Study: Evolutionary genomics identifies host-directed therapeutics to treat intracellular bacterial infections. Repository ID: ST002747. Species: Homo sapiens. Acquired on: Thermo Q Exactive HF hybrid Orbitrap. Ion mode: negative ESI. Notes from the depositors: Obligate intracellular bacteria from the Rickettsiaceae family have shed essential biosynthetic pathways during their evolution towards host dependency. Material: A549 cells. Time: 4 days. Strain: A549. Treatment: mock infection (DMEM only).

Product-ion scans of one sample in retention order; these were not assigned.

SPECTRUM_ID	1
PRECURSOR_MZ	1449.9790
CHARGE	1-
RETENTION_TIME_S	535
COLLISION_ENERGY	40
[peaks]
(150.8552 3)
(152.9949 55)
(253.2168 35)
(254.2194 4)
(279.2327 60)
(281.2489 31)
(282.2498 4)
(301.7742 7)
(301.8138 4)
(305.2483 19)
(389.2100 8)
(415.2219 12)
(417.2448 6)
(441.2429 3)
(648.8273 3)
(669.4465 4)
(671.4617 7)
(694.0209 3)
(695.4680 18)
(697.4825 21)
(721.4855 7)
(723.4940 7)
(1449.9771 100)
//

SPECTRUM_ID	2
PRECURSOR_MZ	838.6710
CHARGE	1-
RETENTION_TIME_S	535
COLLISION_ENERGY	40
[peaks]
(78.9580 23)
(100.1121 15)
(135.8651 16)
(301.7990 64)
(391.3571 36)
(393.3729 100)
(510.9302 16)
//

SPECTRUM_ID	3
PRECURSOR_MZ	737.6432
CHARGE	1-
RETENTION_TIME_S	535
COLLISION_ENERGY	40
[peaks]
(61.9871 100)
(116.1546 3)
(135.9184 3)
(301.7920 26)
//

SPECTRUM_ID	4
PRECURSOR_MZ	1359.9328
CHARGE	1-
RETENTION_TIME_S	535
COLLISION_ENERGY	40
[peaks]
(135.9338 4)
(151.1025 5)
(151.1147 5)
(152.9948 50)
(227.2014 27)
(241.2172 15)
(253.2171 53)
(255.2339 5)
(267.2342 23)
(281.2482 31)
(301.7875 6)
(389.2110 12)
(417.2446 5)
(617.4185 11)
(631.4386 13)
(645.4555 7)
(659.4687 6)
(671.4651 14)
(685.4792 6)
(1359.9342 100)
//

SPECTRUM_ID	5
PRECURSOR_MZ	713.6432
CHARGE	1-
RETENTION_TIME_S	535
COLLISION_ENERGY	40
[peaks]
(61.9871 100)
(301.7993 5)
//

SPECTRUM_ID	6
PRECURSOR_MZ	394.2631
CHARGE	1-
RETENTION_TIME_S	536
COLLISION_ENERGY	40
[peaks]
(59.0122 21)
(61.9871 100)
(148.1688 19)
(301.7675 30)
(301.8082 38)
//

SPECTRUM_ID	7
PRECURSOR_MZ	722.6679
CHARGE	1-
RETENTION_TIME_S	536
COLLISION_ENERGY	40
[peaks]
(54.0625 9)
(59.0126 65)
(60.0017 8)
(64.9084 9)
(116.0688 10)
(232.2567 10)
(301.7823 34)
(406.4060 28)
(638.0281 12)
(662.6461 100)
//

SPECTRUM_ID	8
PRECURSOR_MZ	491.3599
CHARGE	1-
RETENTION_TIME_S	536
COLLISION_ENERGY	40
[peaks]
(58.9189 38)
(133.1706 42)
(182.0901 37)
(189.1302 44)
(301.7887 100)
//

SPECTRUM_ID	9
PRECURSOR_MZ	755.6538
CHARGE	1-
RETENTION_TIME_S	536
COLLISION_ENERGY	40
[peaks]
(61.9871 100)
(301.7940 3)
//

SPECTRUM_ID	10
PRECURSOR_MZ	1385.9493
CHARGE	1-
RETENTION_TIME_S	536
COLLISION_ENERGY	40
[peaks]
(96.9685 6)
(152.9949 66)
(153.9915 3)
(253.2173 100)
(267.2330 45)
(279.2327 4)
(281.2485 36)
(389.2101 15)
(403.2228 5)
(407.2206 4)
(417.2410 5)
(643.4348 10)
(657.4500 22)
(671.4665 22)
(685.4815 12)
(1385.9471 93)
//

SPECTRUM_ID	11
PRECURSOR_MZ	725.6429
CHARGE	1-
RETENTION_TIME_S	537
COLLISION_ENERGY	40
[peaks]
(61.9870 100)
//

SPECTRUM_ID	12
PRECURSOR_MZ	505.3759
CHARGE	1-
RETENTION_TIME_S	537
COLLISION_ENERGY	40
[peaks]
(59.0125 100)
(301.7868 7)
(445.3530 7)
//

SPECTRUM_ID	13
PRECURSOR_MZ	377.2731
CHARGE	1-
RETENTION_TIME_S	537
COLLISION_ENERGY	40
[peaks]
(83.0350 24)
(230.2113 29)
(301.8013 100)
(342.3049 25)
//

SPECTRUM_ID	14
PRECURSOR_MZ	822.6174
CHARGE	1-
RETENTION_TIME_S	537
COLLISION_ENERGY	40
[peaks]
(61.9871 100)
(104.1116 3)
(115.9196 47)
(158.9753 13)
(237.8505 4)
(301.7931 7)
(390.2615 3)
//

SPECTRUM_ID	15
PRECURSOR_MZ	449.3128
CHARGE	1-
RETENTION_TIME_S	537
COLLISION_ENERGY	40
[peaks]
(115.8676 93)
(285.1111 95)
(309.2003 94)
(391.6836 100)
//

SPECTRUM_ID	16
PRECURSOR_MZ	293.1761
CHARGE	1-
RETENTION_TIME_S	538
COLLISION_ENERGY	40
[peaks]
(71.0129 8)
(96.9588 18)
(136.0883 20)
(177.0902 5)
(192.1157 17)
(193.1592 37)
(205.1220 6)
(220.1464 48)
(221.1543 100)
(236.1054 75)
(249.1849 12)
(293.1768 46)
//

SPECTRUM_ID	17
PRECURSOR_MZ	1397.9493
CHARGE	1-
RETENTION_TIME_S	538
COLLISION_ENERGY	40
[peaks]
(96.9685 6)
(120.9301 3)
(152.9949 53)
(227.2010 7)
(251.2012 10)
(253.2171 64)
(279.2327 21)
(281.2485 41)
(301.7726 12)
(301.8152 6)
(389.2103 14)
(407.2166 6)
(417.2395 10)
(452.9728 3)
(620.6079 3)
(641.4224 6)
(643.4368 9)
(645.4387 3)
(669.4509 25)
(671.4702 24)
(695.4697 3)
(695.6475 3)
(697.4798 9)
(981.0721 3)
(1241.8229 4)
(1397.9448 100)
//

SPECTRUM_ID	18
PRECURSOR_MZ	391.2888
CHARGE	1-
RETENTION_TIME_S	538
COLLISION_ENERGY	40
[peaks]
(59.0125 100)
//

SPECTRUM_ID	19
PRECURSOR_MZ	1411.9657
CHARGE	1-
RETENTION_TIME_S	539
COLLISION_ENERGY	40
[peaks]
(152.9949 79)
(156.8839 4)
(253.2173 72)
(265.2173 7)
(267.2330 52)
(279.2328 55)
(281.2489 45)
(301.7845 10)
(389.2098 14)
(403.2271 6)
(407.2206 4)
(415.2238 7)
(417.2421 5)
(600.4896 3)
(657.4530 13)
(669.4533 12)
(671.4709 19)
(683.4706 15)
(685.4822 9)
(697.4811 13)
(1411.9661 100)
//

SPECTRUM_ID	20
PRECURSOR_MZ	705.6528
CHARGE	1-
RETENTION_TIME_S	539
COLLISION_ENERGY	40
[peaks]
(59.0127 57)
(210.0167 22)
(253.2185 33)
(301.6898 21)
(301.7917 100)
(645.5408 29)
//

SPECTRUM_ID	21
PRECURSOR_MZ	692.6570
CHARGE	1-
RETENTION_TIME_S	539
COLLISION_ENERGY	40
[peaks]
(79.1049 11)
(301.7814 12)
(335.3611 12)
(365.3805 16)
(406.0316 9)
(692.6603 100)
//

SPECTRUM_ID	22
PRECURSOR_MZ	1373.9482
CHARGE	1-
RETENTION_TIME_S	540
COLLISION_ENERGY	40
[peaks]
(96.9688 6)
(152.9949 60)
(227.2014 51)
(253.2174 63)
(253.2424 2)
(255.2329 3)
(281.2486 49)
(301.7852 15)
(363.1935 10)
(378.6600 3)
(389.2107 12)
(398.4397 3)
(417.2435 9)
(645.4504 35)
(671.4673 38)
(699.4921 5)
(701.4836 4)
(781.4443 4)
(807.4706 4)
(1085.0398 3)
(1307.3215 3)
(1373.9475 100)
//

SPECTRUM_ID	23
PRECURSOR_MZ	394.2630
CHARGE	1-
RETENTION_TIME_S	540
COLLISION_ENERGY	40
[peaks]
(51.9322 12)
(61.9872 100)
(104.9558 13)
(301.8039 64)
//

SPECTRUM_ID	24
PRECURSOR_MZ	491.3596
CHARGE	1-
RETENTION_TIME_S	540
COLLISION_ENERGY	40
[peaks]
(50.0532 50)
(121.1102 39)
(137.9210 46)
(223.2331 55)
(301.7805 100)
(301.8154 64)
//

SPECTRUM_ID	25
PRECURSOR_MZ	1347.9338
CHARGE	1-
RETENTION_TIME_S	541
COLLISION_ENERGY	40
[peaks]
(99.8874 5)
(135.1262 6)
(152.9949 62)
(227.2013 62)
(253.2171 26)
(255.2335 31)
(281.2485 49)
(301.7897 7)
(363.1937 15)
(417.2429 7)
(544.3841 6)
(561.4465 5)
(617.4221 9)
(645.4482 35)
(671.4655 8)
(673.4763 14)
(1347.9340 100)
//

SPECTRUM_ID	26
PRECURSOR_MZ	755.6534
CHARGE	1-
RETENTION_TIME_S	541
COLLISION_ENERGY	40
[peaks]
(61.9871 100)
(301.7773 7)
//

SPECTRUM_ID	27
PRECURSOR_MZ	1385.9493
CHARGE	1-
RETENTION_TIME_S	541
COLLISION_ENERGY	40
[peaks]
(96.9683 6)
(152.9950 52)
(215.2029 5)
(227.2017 5)
(253.2171 79)
(267.2340 35)
(279.2335 9)
(281.2482 32)
(286.8540 5)
(289.8091 5)
(301.7847 10)
(305.8455 5)
(389.2127 17)
(393.0581 4)
(403.2286 8)
(417.2425 5)
(643.4352 7)
(657.4514 15)
(671.4678 19)
(685.4823 8)
(1385.9443 100)
//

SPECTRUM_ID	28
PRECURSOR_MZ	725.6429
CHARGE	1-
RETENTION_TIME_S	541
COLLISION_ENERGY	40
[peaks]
(61.9870 100)
//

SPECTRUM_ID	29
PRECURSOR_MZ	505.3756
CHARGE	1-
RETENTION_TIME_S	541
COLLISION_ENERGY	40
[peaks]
(59.0125 100)
(301.7857 5)
(445.3557 6)
//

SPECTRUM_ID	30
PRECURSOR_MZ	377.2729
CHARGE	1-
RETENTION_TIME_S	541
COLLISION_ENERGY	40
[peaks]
(83.9846 20)
(96.9333 18)
(301.7668 65)
(301.8106 100)
(320.2375 18)
//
